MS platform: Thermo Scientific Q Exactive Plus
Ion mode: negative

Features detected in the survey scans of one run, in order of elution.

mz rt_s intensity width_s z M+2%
521.3239 654 2.8e5 4 1 -
177.0923 654 1.1e5 4 1 -
415.2165 655 3.0e5 6 1 -
527.2690 655 2.2e5 6 1 -
453.2862 656 1.0e6 3 1 5
569.3157 656 3.2e5 4 1 -
299.0565 656 2.1e5 6 1 -
146.9661 657 5.8e5 3 - -
423.2757 657 4.2e5 3 1 -
446.2764 657 3.4e5 3 1 -
315.1356 657 3.2e5 3 - -
511.2868 657 1.8e5 3 1 -
587.2881 657 3.1e5 3 1 -
471.2427 658 1.1e6 4 1 3
535.3398 658 4.0e5 3 1 -
511.3281 658 3.9e5 5 1 -
401.0882 658 1.3e5 3 1 -
517.2844 659 1.5e5 4 1 -
409.2235 659 2.3e5 4 1 -
513.3444 659 2.1e5 3 1 -
162.8393 659 1.7e5 65 - -
160.8422 659 1.6e5 66 - -
426.2138 659 1.2e5 3 1 -
639.3041 659 1.0e5 8 - -
378.2289 660 1.1e5 4 1 -
146.9661 660 6.2e5 3 - -
189.8584 661 1.6e5 66 - -
391.2494 661 5.9e5 3 1 4
187.8613 661 2.5e5 68 - -
411.1851 663 8.4e5 4 1 4
423.2756 663 1.0e6 3 1 5
426.1458 663 2.2e5 2 1 -
146.9661 664 6.8e5 4 - -
283.1190 664 6.7e5 4 - -
555.3367 664 3.2e5 3 - -
469.2806 665 1.0e6 2 - -
430.2269 665 7.5e5 3 1 -
403.2705 665 7.3e5 12 1 -
603.2829 665 2.4e5 9 1 -
315.1354 665 2.2e5 2 - -
567.2999 665 1.1e5 10 - -
464.1825 665 7.3e5 4 - -
587.2879 665 6.3e5 6 1 -
308.1379 665 5.2e5 20 2 -
476.2710 665 4.2e5 9 - -
242.1763 665 3.7e5 5 - -
831.5863 665 3.2e5 4 - -
553.3395 665 3.0e5 3 - -
493.2618 665 2.0e5 7 - -
505.2578 666 3.9e5 4 - -
513.2891 666 3.8e5 3 1 -
97.4387 666 3.3e5 4 - -
385.1327 666 3.2e5 4 - -
877.5648 666 2.7e5 4 - -
868.5290 666 2.0e5 5 1 -
878.6146 666 2.0e5 4 1 -
531.2998 666 1.5e5 5 - -
548.2089 666 1.3e5 4 - -
113.5736 666 1.3e5 4 - -
479.3010 666 1.2e5 7 - -
439.2712 666 1.1e5 5 - -
397.2228 666 1.0e5 7 - -
521.2738 667 4.6e5 3 - -
84.0090 667 4.1e5 5 - -
113.3227 667 3.7e5 5 - -
851.5944 667 3.6e5 5 1 -
497.3483 667 3.4e5 5 1 -
90.9554 667 3.2e5 3 - -
97.4403 667 3.1e5 3 - -
203.8935 667 3.1e5 3 - -
101.8212 667 3.1e5 5 - -
466.2650 667 2.6e5 5 - -
408.1543 667 2.3e5 3 - -
90.8424 667 2.3e5 4 - -
93.0634 667 1.9e5 4 - -
468.2598 667 1.9e5 5 - -
84.0076 667 1.9e5 6 - -
407.0142 667 1.8e5 3 - -
204.1444 667 1.5e5 3 - -
525.2168 667 1.4e5 5 - -
129.0193 667 1.1e5 7 - -
385.2234 667 1.0e5 5 - -
451.2702 668 9.2e5 5 1 -
464.3017 668 3.2e5 3 - -
507.2054 668 3.0e5 8 1 -
497.3125 668 2.7e5 6 - -
415.2160 668 2.3e5 5 - -
452.9677 668 2.0e5 5 - -
553.2105 668 1.3e5 9 - -
465.2855 668 1.3e5 5 - -
452.2584 668 1.2e5 5 - -
93.1747 668 1.2e5 4 - -
406.4052 668 1.1e5 6 - -
453.5966 668 1.1e5 6 - -
457.2816 668 1.1e5 5 - -
492.2585 669 5.8e5 3 - -
313.1195 669 1.4e5 3 - -
514.2775 669 1.4e5 6 - -
331.2492 670 1.5e5 3 - -
315.0513 670 1.5e5 3 - -
97.8397 670 1.2e5 2 - -
943.5285 670 7.6e5 2 1 22
341.1032 670 4.1e5 4 1 -
97.7282 670 2.3e5 2 - -
965.5103 670 2.2e5 3 1 -
901.5639 670 1.9e5 4 1 -
375.1849 670 1.5e5 5 - -
571.1675 670 1.5e5 3 - -
117.8120 670 1.0e5 3 - -
493.2243 671 8.3e5 4 1 -
535.1457 671 6.7e5 4 1 -
556.2193 671 2.1e5 4 1 -
448.3074 671 2.0e5 3 1 -
556.2577 671 1.2e5 4 - -
91.0037 672 2.2e5 638 - -
529.2845 672 1.8e5 8 - -
346.1510 672 1.2e5 3 1 -
423.2755 672 5.3e5 3 1 -
494.3128 672 5.2e5 3 1 -
499.3281 672 3.4e5 3 1 -
895.5762 672 2.3e5 3 1 -
645.2925 673 1.2e5 3 - -
639.3037 673 1.4e5 7 1 -
402.2498 673 1.4e5 2 - -
466.1986 674 4.0e5 3 1 -
550.2460 674 1.9e5 3 1 -
508.3283 674 1.6e5 2 1 -
530.3337 675 1.4e5 3 1 -
414.2324 675 1.0e5 3 - -
643.2775 675 3.4e5 3 1 -
336.1600 675 3.4e5 4 2 -
565.2842 676 8.6e5 4 1 -
481.3173 676 4.2e5 3 1 -
379.0437 676 2.4e5 3 1 -
671.2755 676 1.7e5 7 1 -
576.4020 677 4.7e5 3 1 -
569.3153 677 3.3e5 4 1 -
257.1761 677 2.1e5 3 - -
235.9263 677 1.3e5 38 - -
553.3205 677 1.1e6 4 1 -
405.2646 677 8.8e5 3 1 -
399.1848 677 1.5e5 3 1 -
451.2702 678 4.6e5 4 1 -
509.2190 678 3.9e5 3 1 -
522.3072 678 1.8e5 3 - -
510.2528 678 1.5e5 4 1 -
585.2719 678 6.0e5 3 1 8
553.3388 678 2.3e5 5 1 -
465.3222 678 1.3e5 5 1 -
511.2736 678 1.1e5 11 1 -
392.2290 679 7.0e5 4 1 3
397.2211 679 3.0e5 3 1 -
414.2496 679 2.4e5 3 1 -
227.1291 679 1.6e5 3 - -
392.2084 679 9.0e5 3 1 3
455.2037 679 2.1e5 3 1 -
365.2099 679 1.3e5 4 1 23
621.2928 680 4.2e5 4 1 -
469.0754 680 8.3e5 3 1 4
464.0837 680 5.1e5 3 1 -
486.0656 680 3.0e5 4 1 -
121.0294 680 2.4e5 24 - -
803.2066 680 2.3e5 2 - -
501.0131 680 2.1e5 3 1 -
508.0863 680 1.6e5 4 1 -
517.2843 680 1.5e5 3 1 -
486.1043 680 1.2e5 3 - -
603.2830 680 1.2e5 7 - -
825.1894 680 1.2e5 2 - -
402.1956 680 1.1e5 3 - -
213.1498 680 1.0e5 5 - -
508.2374 681 1.3e5 3 1 -
499.3280 682 8.4e5 3 1 6
553.2878 682 2.0e5 4 1 -
402.2497 682 1.7e5 5 1 -
437.2759 682 1.2e5 11 1 -
464.1828 682 2.7e5 3 - -
443.2111 683 2.7e5 6 1 -
323.1866 683 2.3e5 3 1 -
786.4148 683 1.4e5 3 1 -
520.3281 684 1.0e6 3 1 7
572.3262 684 3.4e5 3 1 -
399.1484 684 2.6e5 4 1 -
457.2268 684 2.2e5 2 1 -
359.2078 684 1.7e5 4 1 -
583.2564 684 1.4e5 3 1 -
513.3433 684 3.7e5 4 1 -
605.2982 685 1.1e6 4 1 -
146.9660 685 7.6e5 27 - -
481.0910 685 5.2e5 3 1 26
481.3171 685 4.9e5 4 1 -
423.2754 685 3.5e5 3 1 -
527.3229 685 2.1e5 4 - -
301.2022 685 1.4e5 5 - -
607.3146 685 1.3e5 6 1 -
526.3025 685 1.2e5 3 1 -
530.1305 686 5.7e5 3 1 -
347.1865 686 5.1e5 4 1 -
513.2891 686 2.8e5 3 1 -
915.4009 686 2.5e5 3 - -
